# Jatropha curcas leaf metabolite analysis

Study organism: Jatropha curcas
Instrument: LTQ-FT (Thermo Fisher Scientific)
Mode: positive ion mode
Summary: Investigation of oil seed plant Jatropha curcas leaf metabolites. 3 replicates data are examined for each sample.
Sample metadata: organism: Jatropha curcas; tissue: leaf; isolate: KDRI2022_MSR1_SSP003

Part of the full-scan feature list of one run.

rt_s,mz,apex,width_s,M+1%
202,609.274,4.0e3,12,-
220,609.273,3.8e3,49,-
302,631.270,1.6e4,10,29
302,304.637,1.1e4,13,-
304,547.937,8.4e3,7,-
304,304.641,4.5e3,18,-
304,304.634,3.1e3,14,-
306,812.949,3.3e3,17,-
308,235.177,1.5e4,9,-
308,812.993,1.2e4,18,32
308,816.970,9.7e3,17,45
308,816.942,7.7e3,17,27
308,814.973,7.3e3,17,41
308,814.945,6.4e3,18,44
308,820.981,5.1e3,17,30
308,812.977,4.1e3,12,-
308,379.038,3.5e3,9,-
308,311.001,3.4e3,11,-
313,294.263,3.2e3,14,-
315,271.189,1.5e4,10,-
315,271.185,3.4e3,12,-
315,305.135,3.0e3,21,-
317,208.039,3.2e3,20,-
319,469.354,9.2e3,14,34
319,379.040,7.9e3,12,-
319,1118.724,6.9e3,22,76
319,625.276,5.9e3,18,-
319,553.596,5.1e3,12,-
319,266.233,5.1e3,14,-
319,304.641,4.6e3,20,56
319,304.634,3.8e3,14,-
319,381.036,3.2e3,8,-
319,505.361,3.0e3,14,-
319,405.208,2.7e3,18,39
321,235.177,2.2e4,25,9
321,249.206,1.4e4,14,15
321,294.264,8.0e3,10,-
321,307.998,6.4e3,26,-
321,540.613,6.2e3,24,66
321,271.183,5.2e3,15,21
321,811.921,4.9e3,18,-
321,249.202,4.5e3,14,-
321,1123.649,4.5e3,37,-
321,822.410,3.5e3,16,-
321,249.204,2.9e3,15,-
321,305.136,2.9e3,6,-
322,378.025,1.1e4,21,22
324,380.032,2.0e4,15,-
324,311.995,9.4e3,31,-
324,379.039,8.2e3,19,-
324,376.043,4.7e3,19,-
324,271.191,2.7e3,10,-
326,478.836,1.3e4,7,-
326,374.807,1.2e4,11,-
326,326.887,1.0e4,9,-
326,630.785,7.9e3,7,-
326,1139.568,7.1e3,23,-
328,410.849,1.8e4,9,-
328,562.798,1.7e4,9,-
328,646.759,1.6e4,11,-
328,730.721,1.4e4,7,-
328,580.770,1.3e4,7,-
328,428.820,1.3e4,7,-
328,258.900,1.2e4,11,-
328,882.670,1.1e4,7,-
328,344.859,7.3e3,12,-
328,287.165,4.9e3,18,-
328,342.853,4.8e3,11,-
328,472.819,4.5e3,7,-
328,258.895,4.4e3,11,-
328,647.209,4.2e3,18,-
328,273.131,3.1e3,14,-
330,444.794,2.1e4,5,-
330,830.657,2.1e4,9,-
330,848.629,2.1e4,9,-
330,914.618,2.1e4,9,-
330,680.705,2.1e4,10,-
330,342.861,2.0e4,12,-
330,1141.660,1.8e4,22,-
330,596.743,1.8e4,10,-
330,664.731,1.7e4,9,-
330,832.655,1.5e4,7,-
330,814.683,1.5e4,9,-
330,998.580,1.4e4,9,-
330,287.156,1.3e4,11,-
330,512.782,1.3e4,12,-
330,916.616,1.2e4,9,-
330,898.644,1.2e4,9,-
330,1066.567,1.1e4,7,-
330,287.160,1.1e4,16,-
330,687.693,1.0e4,7,-
330,748.693,9.5e3,9,-
330,720.688,9.0e3,5,-
330,1000.578,8.9e3,9,-
330,982.606,8.6e3,7,-
330,645.712,7.9e3,7,-
330,984.604,7.2e3,9,-
330,496.808,6.9e3,11,-
330,712.700,6.8e3,7,-
330,746.682,6.7e3,9,-
330,678.676,6.5e3,10,-
330,288.165,6.5e3,9,-
330,746.658,6.4e3,9,-
330,594.722,6.0e3,9,-
330,762.629,5.9e3,10,-
330,764.628,5.7e3,7,-
330,662.703,5.6e3,10,-
330,732.719,5.1e3,7,-
330,578.749,4.7e3,12,-
330,342.858,4.4e3,12,-
331,932.591,2.0e4,7,-
331,460.769,1.9e4,9,-
331,1014.553,1.8e4,9,-
331,862.605,1.8e4,9,-
331,290.841,1.7e4,9,-
331,360.833,1.6e4,10,-
331,358.826,1.6e4,10,-
331,274.868,1.5e4,10,-
331,864.602,1.5e4,7,-
331,1016.551,1.4e4,9,-
331,376.807,1.4e4,9,-
331,206.883,1.3e4,9,-
331,1082.541,1.3e4,7,-
331,442.783,1.3e4,10,-
331,273.137,1.2e4,14,-
331,274.871,1.1e4,10,-
331,729.674,1.0e4,5,-
331,526.750,1.0e4,10,-
331,206.885,1.0e4,10,-
331,374.799,9.9e3,9,-
331,290.845,9.3e3,10,-
331,652.700,9.2e3,7,-
331,1098.516,9.1e3,9,-
331,610.694,9.0e3,9,-
331,530.754,9.0e3,7,-
331,778.602,8.9e3,7,-
331,1084.539,8.9e3,7,-
331,276.871,8.4e3,9,-
331,358.832,7.6e3,10,-
331,208.884,7.0e3,7,-
331,862.586,6.9e3,7,-
331,814.637,6.8e3,9,-
331,830.610,6.7e3,9,-
331,848.579,6.7e3,7,-
331,614.716,6.6e3,9,-
331,846.583,6.5e3,9,-
331,846.613,5.7e3,9,-
331,510.777,5.6e3,7,-
331,444.781,5.2e3,9,-
331,830.641,4.9e3,9,-
331,426.810,4.8e3,12,-
331,764.652,4.7e3,7,-
331,206.887,4.4e3,14,-
331,360.824,3.4e3,10,-
331,680.673,3.1e3,10,-
333,712.653,1.7e4,9,-
333,628.691,1.7e4,7,-
333,948.564,1.7e4,9,-
333,946.566,1.6e4,9,-
333,794.617,1.1e4,7,-
333,694.648,8.9e3,9,-
333,542.712,8.6e3,7,-
333,442.791,8.5e3,10,-
333,292.839,7.6e3,9,-
333,458.756,7.1e3,9,-
333,694.669,7.1e3,7,-
333,539.575,6.4e3,12,-
333,336.844,6.4e3,12,-
333,698.677,4.8e3,7,-
333,930.534,4.6e3,7,-
333,647.226,4.6e3,12,-
333,710.620,3.7e3,7,-
333,594.757,3.5e3,9,-
333,273.135,3.2e3,14,-
333,276.866,3.2e3,10,-
335,287.156,1.4e4,9,19
335,428.821,6.9e3,7,-
335,1139.617,6.2e3,25,79
335,569.827,5.6e3,22,-
335,488.793,4.4e3,14,-
337,364.088,6.7e3,7,-
337,1142.660,5.5e3,22,-
337,420.806,4.8e3,12,-
337,309.995,4.5e3,44,-
339,607.265,1.4e4,20,40
339,304.144,1.1e4,9,-
339,829.394,7.5e3,22,75
339,326.132,4.2e3,7,-
340,379.039,1.0e4,27,15
340,311.995,7.9e3,31,-
340,336.949,6.6e3,7,-
340,266.233,5.5e3,9,-
340,607.241,2.7e3,18,-
342,235.177,2.1e4,13,-
342,298.993,1.8e4,9,-
342,507.310,6.1e3,9,-
342,373.030,5.2e3,7,-
342,469.354,5.1e3,13,-
342,304.641,5.0e3,18,-
342,298.990,4.7e3,13,-
